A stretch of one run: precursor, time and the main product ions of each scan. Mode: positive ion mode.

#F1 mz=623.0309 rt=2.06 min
m/z	intensità
125.9931	14
247.1343	13
268.9706	13
288.1164	12
311.0011	15
316.1542	11
351.9636	12
352.9937	16
355.9314	18
385.1552	14
393.9655	23
413.9883	36
415.9641	12
467.0503	14
468.4948	18
475.9850	22
477.9865	37
478.9843	27
537.6115	16
539.6597	13
540.0112	64
541.0054	15
542.0081	15
567.2053	16
593.9435	14
618.5211	13
620.6783	12
623.0338	100

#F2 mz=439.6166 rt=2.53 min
m/z	intensità
112.0484	6
127.0528	7
129.1064	8
133.9301	8
135.0343	9
136.0614	100
137.0656	7
139.0834	6
152.0551	16
169.1355	6
171.1345	6
184.0541	6
216.0853	28
218.0193	6
218.1103	9
232.9263	7
306.0013	8
310.1146	9
331.2306	6
335.2947	6
357.0158	7
377.1800	7
383.0357	10
395.0167	7
396.4007	7
397.0024	7
426.0267	6
437.3385	6

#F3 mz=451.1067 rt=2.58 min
m/z	intensità
98.9886	15
120.0886	13
125.0710	14
126.0622	12
134.1304	12
136.0607	22
136.0798	13
152.0562	100
153.0624	21
161.0594	31
185.9765	12
203.0866	12
205.1028	12
205.1369	12
232.0672	14
241.0226	14
265.9893	12
285.0674	14
300.9215	12
306.1438	16
322.9228	12
341.1584	14
345.0539	15
354.0772	13
354.2082	12
360.1336	15
434.7152	15
440.1781	14

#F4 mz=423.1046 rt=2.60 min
m/z	intensità
112.0497	55
127.0510	28
128.0946	18
129.1014	15
136.0609	100
136.9607	19
137.0445	29
137.0608	25
137.0794	15
138.0633	18
145.0681	17
192.0763	22
217.1310	15
221.1387	18
235.1036	15
236.1227	15
260.2021	16
308.1506	15
323.2053	16
326.9145	17
337.1830	16
340.1130	16
343.1662	16
354.1298	15
368.2008	15
390.2353	17
401.1761	16
421.2361	15

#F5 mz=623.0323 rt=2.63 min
m/z	intensità
136.0622	22
138.0592	28
152.0628	28
161.0955	23
183.0229	23
186.0766	24
213.1602	26
217.1136	45
285.9511	27
286.1529	30
296.8633	21
300.9667	22
312.0818	23
332.9371	24
353.9393	24
361.0085	37
378.9700	21
379.0474	21
398.2119	21
424.6744	22
455.9666	27
477.9892	42
478.2169	27
489.7967	22
540.0085	84
540.0912	33
566.4390	21
623.0357	100

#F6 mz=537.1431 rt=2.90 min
m/z	intensità
112.0926	3
118.0757	3
137.0653	3
189.1015	4
200.0078	3
205.0166	38
206.0206	5
221.1770	3
223.0279	70
224.0306	13
225.0287	4
241.0372	100
242.0432	5
259.0500	21
314.1074	3
325.3922	4
355.0979	5
362.1155	3
371.0791	35
372.0829	10
374.0902	4
389.0898	14
389.1857	4
391.1248	4
391.1781	3
392.1247	4
415.1345	4
493.0877	4

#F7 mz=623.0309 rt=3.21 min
m/z	intensità
138.0491	22
159.0757	25
166.0873	21
181.0247	26
193.1216	25
199.1148	21
200.1258	21
248.9718	21
280.1452	22
332.1909	23
357.1359	24
393.9743	21
411.9733	22
415.9731	23
416.1840	30
429.1628	21
436.9934	23
448.0911	21
479.0032	29
485.0708	30
491.2751	26
501.3940	21
540.0087	88
593.3907	22
615.1978	23
617.2654	29
621.3266	21
623.0358	100

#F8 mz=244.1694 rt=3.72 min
m/z	intensità
91.0404	9
97.9865	10
106.0029	12
107.0868	14
107.8880	9
115.0541	7
115.9899	12
125.0043	11
129.0683	7
130.0616	8
136.9292	12
136.9677	11
147.0644	10
154.0642	8
155.0502	11
159.0681	100
160.0375	11
160.0708	20
172.0790	23
173.0806	19
183.0040	10
184.0724	12
198.0925	14
199.1037	12
207.0947	8
230.1136	12
242.1999	8
244.1674	76

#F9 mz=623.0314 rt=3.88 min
m/z	intensità
94.0617	12
117.0670	13
118.0887	12
123.9974	12
130.0888	12
167.0793	13
203.0979	12
225.1293	13
247.9379	11
260.2052	13
281.1543	12
296.1305	12
331.9545	20
341.1658	16
353.9539	14
378.2076	14
393.9607	23
393.9981	17
402.1560	11
411.1468	12
461.1704	12
468.0471	15
526.7024	16
537.3484	14
540.0087	44
557.2695	13
558.0132	15
623.0363	100

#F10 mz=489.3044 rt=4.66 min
m/z	intensità
123.1158	22
194.0732	20
216.8997	21
232.2170	21
233.0902	22
244.1621	32
245.1726	20
255.0113	23
257.1489	19
275.1539	22
275.9888	18
291.2084	22
293.9318	20
320.1677	18
326.2176	18
352.1313	22
377.2611	20
383.7169	26
408.1375	22
413.2721	34
414.2589	21
415.3007	39
452.2565	21
470.2983	32
471.2832	34
472.2904	22
483.3158	21
489.3052	100

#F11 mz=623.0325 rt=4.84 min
m/z	intensità
129.1022	14
161.0550	18
173.0798	18
219.1714	19
267.9184	16
304.9381	24
329.2149	14
333.2051	15
333.9711	16
335.1310	14
359.1636	14
359.2012	17
366.8972	17
402.9057	22
407.9648	15
421.9419	19
431.0716	14
437.1847	22
444.4044	23
449.3671	14
455.9875	15
482.9093	18
537.2654	16
540.0032	62
558.0076	18
562.5514	18
612.5090	17
623.0350	100

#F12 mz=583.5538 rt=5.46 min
m/z	intensità
108.9041	15
124.1303	13
149.1303	10
168.0464	11
209.1480	10
213.1020	14
216.1305	12
270.2774	21
288.2912	25
289.2917	12
295.2795	26
296.1986	12
296.2761	100
296.3122	16
297.2809	23
301.1528	11
310.2729	16
316.3253	20
318.9774	13
320.2318	11
322.0521	13
341.0669	10
356.9973	12
371.2087	10
376.9139	11
464.2578	13
490.3112	10
583.5583	24

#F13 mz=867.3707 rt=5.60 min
m/z	intensità
235.1098	2
307.1187	2
332.9442	3
359.7028	2
368.7083	2
380.3059	3
393.2254	2
399.3866	2
413.2052	2
417.0974	2
437.1984	2
438.1964	2
447.7214	3
449.0809	2
450.1937	2
451.9922	2
453.1681	100
454.1692	25
455.1670	14
456.1742	4
457.2901	2
458.0300	3
703.3276	2
711.0558	2

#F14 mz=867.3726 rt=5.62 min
m/z	intensità
120.0799	4
183.0147	5
202.0850	4
280.2784	4
293.1008	3
305.2611	4
322.9514	5
393.7654	4
426.8724	3
427.9038	3
437.1882	5
437.4632	5
438.1968	4
439.1778	4
453.1657	100
453.2817	4
454.1685	27
454.8278	3
455.1660	20
456.1693	5
482.2063	5
524.9748	4
554.1346	3
558.0862	4
607.5505	4
734.0839	3
769.1551	3
811.4529	4

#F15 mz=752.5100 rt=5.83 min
m/z	intensità
96.9190	10
122.0571	10
129.0542	9
138.0328	10
184.0671	20
289.1766	9
296.1270	11
298.1177	9
299.9602	9
318.3136	11
331.2558	10
336.2709	11
337.0982	9
337.2288	14
339.1786	10
435.0095	9
437.1949	100
438.1999	14
438.2909	9
439.1932	12
454.2937	11
461.3411	9
472.4005	9
492.1612	11
518.7899	9
536.0405	10
600.9881	10
749.4695	11

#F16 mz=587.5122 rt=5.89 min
m/z	intensità
135.0089	3
176.0924	3
181.0328	3
254.2785	4
264.2804	3
270.1861	6
272.1995	29
273.2027	12
274.2061	3
281.8614	3
283.2815	3
291.2365	3
316.2716	3
316.3212	100
317.3237	15
318.3234	9
356.2051	3
359.1260	3
385.2682	3
398.2908	3
417.2636	3
438.1995	3
441.9482	3
457.2134	3
475.2217	3
510.5468	3
525.2892	3
555.0803	3

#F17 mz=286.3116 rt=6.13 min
m/z	intensità
97.9964	20
109.0764	17
109.0993	17
110.1086	16
118.9197	18
123.0365	16
151.1104	17
152.9462	16
159.0695	100
160.0780	31
166.0759	17
169.1408	18
171.0749	29
172.0751	80
172.1060	19
172.9415	16
173.0865	52
174.0359	17
183.1009	22
185.0880	17
187.1088	20
193.1109	18
199.1008	33
200.1076	17
241.0878	19
247.1313	17
267.2069	20
268.2983	17

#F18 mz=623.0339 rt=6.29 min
m/z	intensità
105.9827	30
139.1259	23
264.2647	23
283.0178	26
293.2023	24
309.1674	21
312.9993	28
313.1752	22
319.2263	36
321.2390	57
323.2507	36
328.3398	24
329.2085	23
341.3097	25
341.3575	30
392.3120	25
455.9825	33
475.2505	23
476.0231	28
480.9816	23
539.9993	34
540.0320	41
544.1490	23
557.5663	23
558.0109	22
591.9163	25
621.4487	26
623.0403	100

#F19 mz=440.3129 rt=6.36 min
m/z	intensità
97.0659	18
102.0919	12
110.0585	17
119.0866	14
121.0994	12
157.1413	12
158.9606	12
179.0725	12
185.1697	13
193.0915	11
199.1319	13
215.0739	11
239.1010	11
243.1135	12
243.1693	17
264.2611	14
266.2844	100
266.9251	15
268.3190	12
270.2861	16
297.2949	12
318.2111	13
338.2059	12
341.2447	14
341.2835	13
348.2852	13
355.2138	14
364.2663	12

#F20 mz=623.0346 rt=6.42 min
m/z	intensità
242.2855	32
262.1485	36
265.2181	36
280.1585	32
283.0304	34
301.1559	34
321.2375	86
322.2398	61
323.2085	30
323.2621	76
332.3057	35
353.1800	39
383.0472	40
390.3371	31
397.2400	31
438.9902	34
444.2367	33
475.2128	30
477.1734	30
489.3209	33
554.2186	34
564.7314	32
566.7172	31
567.2047	34
580.8488	34
603.4015	31
621.3909	32
623.0329	100

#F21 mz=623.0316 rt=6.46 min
m/z	intensità
133.0896	28
179.0697	23
184.0542	22
202.7695	22
283.0106	45
283.0607	37
309.1528	22
321.2392	71
322.1269	25
322.2375	31
322.2732	30
322.3089	22
323.1873	33
323.2493	39
325.2719	23
347.2582	24
351.2776	23
352.2433	29
382.2387	23
428.8708	27
430.0448	33
431.1337	28
512.8986	31
533.9855	23
544.1897	27
575.4055	23
621.3143	22
623.0392	100

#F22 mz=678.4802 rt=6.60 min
m/z	intensità
112.0737	8
119.0909	8
133.0832	16
176.1056	8
177.1093	22
184.0733	100
185.0831	8
224.0272	10
247.2044	11
264.2772	8
273.2207	8
283.1778	9
291.2318	13
292.2337	11
299.0762	8
301.2148	8
318.2508	9
333.7461	9
335.2531	10
338.1253	8
339.1824	10
340.2266	8
349.2762	9
359.2089	8
369.1663	9
370.1026	8
378.2966	8
676.4922	8

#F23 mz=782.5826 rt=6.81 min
m/z	intensità
104.0474	5
130.0617	5
184.0726	100
185.0788	8
185.1076	4
204.0852	5
217.0648	6
236.1626	4
239.1780	4
279.1318	4
297.7853	5
310.3103	7
317.1448	4
341.3057	29
342.3057	13
365.2927	5
366.1480	4
367.3738	4
375.2681	5
421.2600	6
427.2549	4
445.2351	4
464.3104	13
465.3107	7
482.3294	47
483.3287	35
552.4473	4
641.5665	5

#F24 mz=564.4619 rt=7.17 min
m/z	intensità
107.0842	15
120.0821	11
135.0367	16
138.0585	13
161.0777	11
166.1013	14
173.0851	13
175.0415	11
177.1147	21
183.1250	13
261.1487	13
264.1576	12
269.1628	12
270.2812	47
270.3162	78
271.3261	13
272.2042	12
279.2271	13
321.2086	25
321.2477	17
349.1833	12
373.2181	12
382.2674	18
391.1231	14
477.2692	12
481.3878	13
562.3959	12
564.4611	100

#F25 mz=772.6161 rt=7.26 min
m/z	intensità
125.0002	5
133.0895	6
142.0268	6
184.0729	100
185.0761	14
186.0769	5
235.1035	7
249.8980	7
282.2786	5
334.8472	6
335.2584	5
337.3069	6
342.3012	6
352.3215	6
378.3003	5
388.2782	6
402.8060	6
410.9775	6
424.3176	7
459.9631	6
474.9617	7
581.3857	6
633.5630	5
644.3984	6
714.3666	5
719.2468	6
766.5607	7
772.6093	7

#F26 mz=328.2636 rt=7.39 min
m/z	intensità
91.0535	7
105.0695	5
109.0977	7
117.0647	6
123.1178	4
125.0930	5
130.0682	4
135.1242	5
136.9721	6
143.0827	5
159.0706	12
160.0674	5
172.0799	5
173.0820	5
174.1325	6
179.1067	5
181.0700	6
185.0936	6
185.1342	4
199.0585	5
229.1102	6
265.2503	5
270.2364	5
283.1640	6
294.0268	6
307.1877	6
326.2648	8
328.2636	100

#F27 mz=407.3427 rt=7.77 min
m/z	intensità
94.0656	6
136.9350	10
137.1352	8
153.0935	9
160.0953	10
161.1306	11
182.0800	6
184.0719	48
220.1760	7
245.0760	6
262.1583	7
264.2701	20
264.3320	7
265.2721	7
268.3025	7
279.1181	11
294.2180	6
310.3071	6
311.2638	6
312.1868	10
317.2860	8
319.1919	7
337.1974	7
345.1942	7
349.2108	9
352.3102	7
368.3875	10
407.3381	100

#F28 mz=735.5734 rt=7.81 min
m/z	intensità
153.1231	2
184.0732	45
185.0761	10
239.2392	3
377.2731	2
379.2825	100
380.2851	16
380.3885	2
381.2888	5
592.5505	2

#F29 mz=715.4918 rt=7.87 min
m/z	intensità
178.1291	12
183.1193	10
184.0739	69
186.9181	9
199.1651	9
213.1190	9
227.0568	9
234.2780	8
251.2286	8
260.1663	9
282.2890	10
294.7703	11
295.1697	9
339.2860	18
359.2912	10
375.2248	9
398.3154	9
553.2482	9
572.8707	8
573.4874	11
575.5107	18
576.4869	9
577.5204	100
577.6096	9
578.5138	24
593.3902	9
618.5297	8
712.4304	10

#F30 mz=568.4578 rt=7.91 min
m/z	intensità
187.1226	11
197.0830	20
225.1178	14
229.1621	12
241.1034	13
249.2641	18
259.0846	12
270.2928	16
286.3087	23
288.2821	11
297.1665	13
297.2052	15
298.3097	79
299.3129	24
301.1463	12
314.1820	11
316.2147	12
316.3172	15
337.2208	24
340.3922	13
351.2112	15
388.1184	11
436.3007	17
442.3210	13
521.6972	15
529.3892	12
550.4592	14
568.4601	100

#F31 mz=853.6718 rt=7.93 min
m/z	intensità
110.1043	11
184.0722	100
204.0817	13
205.0602	11
263.1248	11
264.2609	9
325.2347	11
338.7470	12
343.2582	11
366.1782	11
405.2114	10
471.3300	11
502.2405	10
508.5637	11
522.6094	12
530.2990	9
534.9645	9
553.2509	20
577.4960	16
577.5294	11
673.5693	11
713.2518	10
734.4667	11
768.5051	11
794.5979	16
808.0030	9
851.6620	17
853.6724	19

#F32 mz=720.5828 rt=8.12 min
m/z	intensità
61.9677	2
125.0016	5
152.1528	2
183.9865	3
184.0735	100
185.0748	6
185.0990	3
186.0776	3
204.0851	2
261.2480	2
265.2497	5
283.1506	3
308.2897	2
312.2602	3
337.1277	2
359.2197	2
381.1624	3
391.3979	3
408.3140	2
416.2891	2
419.2713	3
444.3453	2
451.3155	2
577.5197	28
578.5211	15
642.4716	3
717.5571	2
720.5740	3

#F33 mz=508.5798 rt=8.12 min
m/z	intensità
112.1114	10
117.0991	9
123.1191	10
127.1520	13
133.0845	28
134.0911	9
174.9440	9
175.1018	9
228.1983	18
231.0912	9
232.9897	9
233.1263	10
241.2632	10
242.2800	10
254.2825	18
255.2950	10
258.2813	13
270.3210	20
280.1583	10
282.3187	22
286.3102	13
287.3134	11
354.3687	10
411.3801	9
462.4257	9
488.1472	9
492.5516	11
508.5804	100

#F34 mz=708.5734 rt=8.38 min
m/z	intensità
142.0483	5
170.1817	5
183.8495	6
184.0727	100
185.0867	7
186.0776	5
197.2319	5
217.1196	5
255.2529	5
257.2130	5
264.2732	6
311.1451	6
325.2494	6
327.2240	5
351.2492	14
357.3056	6
381.2986	8
385.9010	6
415.2162	6
423.1153	7
423.3422	15
424.3464	8
476.3323	5
546.5346	6
564.5338	24
565.5443	22
566.5496	25
567.5511	20

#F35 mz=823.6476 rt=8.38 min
m/z	intensità
104.1083	10
127.0015	6
184.0737	80
185.0726	9
186.0757	6
204.0833	8
245.0702	8
264.2645	10
265.2705	12
290.0817	6
308.1509	6
319.8303	5
329.2479	7
350.9205	6
370.7726	7
381.3575	7
419.7976	8
423.1685	10
423.3454	100
424.3533	33
426.7498	8
465.0724	6
545.3874	6
628.5858	9
628.7922	6
646.6017	9
763.5490	5
772.5393	6

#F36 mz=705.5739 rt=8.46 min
m/z	intensità
133.0819	3
158.0618	3
175.0675	4
176.0974	4
183.1489	3
184.0732	100
184.9638	3
185.0739	14
219.2152	4
259.1957	3
299.0585	3
313.2655	3
327.2230	3
339.2930	3
340.3212	3
367.2319	3
375.1362	3
561.4975	4
562.4886	9
563.5001	3
563.6921	3
564.5391	12
565.5367	10
565.6099	4
566.5482	17
567.5524	5
583.4813	3
689.5458	3

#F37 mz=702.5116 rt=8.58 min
m/z	intensità
113.1051	4
117.0628	5
126.0667	4
149.1368	4
172.0851	4
184.0729	100
185.0775	15
207.1005	4
223.2455	4
225.2241	4
259.2411	4
279.2673	4
280.2966	4
283.1813	5
308.2937	6
313.1360	4
337.2728	6
339.2869	6
343.2399	4
345.2019	4
367.2708	4
369.3307	4
471.3344	4
561.4866	17
562.4924	6
563.5016	5
564.5391	16
605.5731	5

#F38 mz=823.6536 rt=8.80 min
m/z	intensità
125.0000	10
135.1014	7
142.0909	8
161.1258	8
164.0176	11
183.9330	7
184.0743	100
185.0701	14
186.0716	8
204.0854	7
208.9814	8
264.2644	11
273.2319	9
407.1826	7
416.2576	9
420.3392	8
423.3246	13
424.3144	8
441.3295	8
450.4216	7
451.3575	8
456.2452	12
461.3502	8
482.5240	13
510.5626	11
525.3033	9
607.5609	9
761.5615	7

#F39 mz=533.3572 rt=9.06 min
m/z	intensità
98.0022	11
109.0224	11
126.0552	12
133.0689	16
138.0542	100
139.0576	21
142.0268	11
144.0628	18
145.0537	16
149.0138	12
168.0630	33
169.0714	13
186.0760	19
196.1806	16
204.0887	50
252.2666	17
264.2679	26
264.3030	13
265.2676	21
284.2961	20
304.2964	12
470.5318	12
491.4913	11
502.5042	20
503.4950	14
520.5132	45
521.5130	17
531.4134	12

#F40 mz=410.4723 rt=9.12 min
m/z	intensità
109.0968	16
123.0780	10
124.9974	7
125.1285	11
127.0727	9
132.1011	16
133.1053	8
174.0510	6
174.1507	10
179.1465	9
184.0769	25
185.0772	14
186.2231	10
201.0517	8
214.2485	9
243.2988	9
245.2281	8
253.1572	7
275.2325	9
298.2236	13
324.1880	8
332.7801	6
343.2242	7
368.3334	6
380.3553	7
396.4790	11
408.3535	9
410.4695	100

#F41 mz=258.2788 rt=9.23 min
m/z	intensità
94.0770	13
99.0359	10
111.1160	13
123.0759	13
147.0658	12
158.0418	13
172.0925	13
174.0905	8
175.0123	12
175.0645	100
186.0549	9
188.0702	12
189.0712	11
199.1146	13
200.1031	9
201.1477	13
215.1114	9
216.0775	11
217.1424	12
242.1593	9
244.1524	10
247.1713	5

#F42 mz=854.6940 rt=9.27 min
m/z	intensità
82.0956	7
107.0925	9
145.8713	10
184.0750	100
185.0741	11
244.1715	10
257.2191	9
264.2676	7
283.0159	7
313.2749	7
363.1833	7
367.1451	7
374.3443	7
447.3556	8
474.3341	7
475.4041	7
483.5433	6
501.4035	7
512.5758	7
522.5836	7
523.5945	8
526.6161	7
574.5002	8
591.5239	9
658.6254	7
794.6142	8
852.6692	7
854.6876	14

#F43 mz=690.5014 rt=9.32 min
m/z	intensità
136.1314	13
167.1070	13
177.1146	26
184.0722	100
193.0829	14
207.1432	14
225.2097	12
229.0442	12
230.1351	13
254.2847	13
258.8217	14
269.1825	11
272.2533	11
274.2708	12
279.2708	12
296.1988	12
326.2712	13
341.3071	15
367.3237	15
391.3274	12
406.3282	12
524.6149	16
536.4408	12
549.4869	72
550.4902	12
552.5333	12
673.5635	17
687.4341	13

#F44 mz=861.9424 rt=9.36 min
m/z	intensità
126.8940	7
131.0635	7
183.8927	9
184.0732	26
207.1294	8
219.1041	7
264.2738	7
292.9448	10
339.2818	7
341.3096	7
341.3904	11
382.4259	7
387.2948	8
412.1518	8
439.2869	7
441.2986	9
443.2997	9
462.9530	7
482.5293	27
510.5699	13
520.5106	19
522.5992	100
523.6028	40
523.6830	7
524.6000	12
529.3708	7
717.6285	7
859.9075	7

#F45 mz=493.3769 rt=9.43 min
m/z	intensità
121.1102	16
139.1021	12
154.1233	18
165.0985	12
175.1098	13
193.1630	14
221.1119	13
228.2777	13
237.1866	13
254.2815	33
268.3046	29
268.7617	13
365.3567	13
405.3241	100
406.3143	12
406.3290	22
406.3422	23
406.3802	13
409.2504	13
433.3170	52
434.3257	28
436.5280	14
447.3592	13
451.3335	35
451.4056	13
452.3347	27
454.4905	28
491.3086	15

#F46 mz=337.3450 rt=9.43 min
m/z	intensità
95.0868	71
109.1053	73
109.1240	44
111.0490	52
111.0783	56
111.1140	60
124.0858	100
142.1215	51
150.0638	45
154.1230	61
157.0963	35
163.0742	45
167.1455	49
236.9785	33
255.1222	27
264.1962	52
268.3024	39
275.1636	61
297.1540	41
299.3167	39
304.1506	44
317.2929	31
320.2279	48
320.3346	63

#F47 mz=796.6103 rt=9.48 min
m/z	intensità
124.9975	13
173.0824	5
184.0724	100
184.1156	6
185.0762	5
264.2697	16
274.1753	6
285.2821	5
291.2344	5
356.2873	6
361.2761	7
370.2744	5
379.1163	5
441.2910	5
454.5018	6
482.5263	7
482.5771	8
483.5392	10
497.3650	6
522.5950	19
534.5272	5
549.4975	5
602.5931	20
621.4750	5
653.5421	7
794.6013	6
794.8176	5
796.6097	10

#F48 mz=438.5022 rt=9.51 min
m/z	intensità
107.0863	9
121.0972	9
133.0965	8
135.0852	13
137.1306	11
139.0038	11
150.1346	9
162.0328	11
174.1722	8
184.0731	10
209.0762	10
214.2498	10
214.2730	8
228.1999	9
241.2667	9
242.2821	17
270.3168	8
272.1454	9
298.3205	12
345.3459	9
374.8752	10
375.0754	8
377.9373	9
418.3690	8
434.3095	11
436.3459	10
436.4002	8
438.5027	100

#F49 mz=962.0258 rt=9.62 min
m/z	intensità
111.0451	8
113.0693	6
205.1457	6
337.2686	14
338.2775	6
339.7141	6
372.3054	8
445.4914	7
457.8606	7
463.9160	9
479.7747	7
480.5151	28
481.5212	18
482.5296	100
483.5330	25
484.5370	21
522.0151	6
522.5955	97
522.6904	8
523.6001	25
524.6057	13
526.2155	6
545.2419	6
563.4677	7
602.5773	6
620.5819	8
621.5999	12
946.7613	10

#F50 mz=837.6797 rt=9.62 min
m/z	intensità
175.1528	12
184.0734	100
185.0811	11
186.0817	17
187.0873	14
192.0077	11
207.9972	12
227.1924	11
277.2092	12
297.0931	12
352.1618	12
354.3698	12
361.2280	14
361.2671	11
361.2997	13
362.2374	12
362.2752	11
440.3167	12
454.5092	14
482.5274	35
522.6002	30
539.4620	16
652.5975	11
653.5755	11
654.5465	17
654.5911	24
778.6276	12
781.5771	14

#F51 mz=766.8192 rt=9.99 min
m/z	intensità
138.0538	10
145.1063	10
163.1073	8
164.0120	14
184.0734	42
185.1053	9
203.1800	8
238.7352	11
253.2208	10
258.1889	8
258.2952	8
278.9820	10
286.1798	9
287.1856	9
291.3066	8
335.2692	8
480.5145	100
481.5157	39
482.5201	12
510.5718	14
523.6007	9
601.5291	8
603.5344	8
623.4926	9
626.5948	12
627.5273	10
628.5349	13
764.7729	8

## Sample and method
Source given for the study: Pseudomonas aeruginosa group
Instrument: maXis
Study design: Sputum samples from people with cystic fibrosis, healthy controls and a control group were grown in artificial media mimicking the CF lung at different pH values. The design tests how medium pH affects the metabolome of the resulting cultures. Raw sputum samples are also included.
Setting: pH 7.5
Health: cystic fibrosis
Material: sputum culture in artificial CF medium
Dataset: WinCF pH Experiments
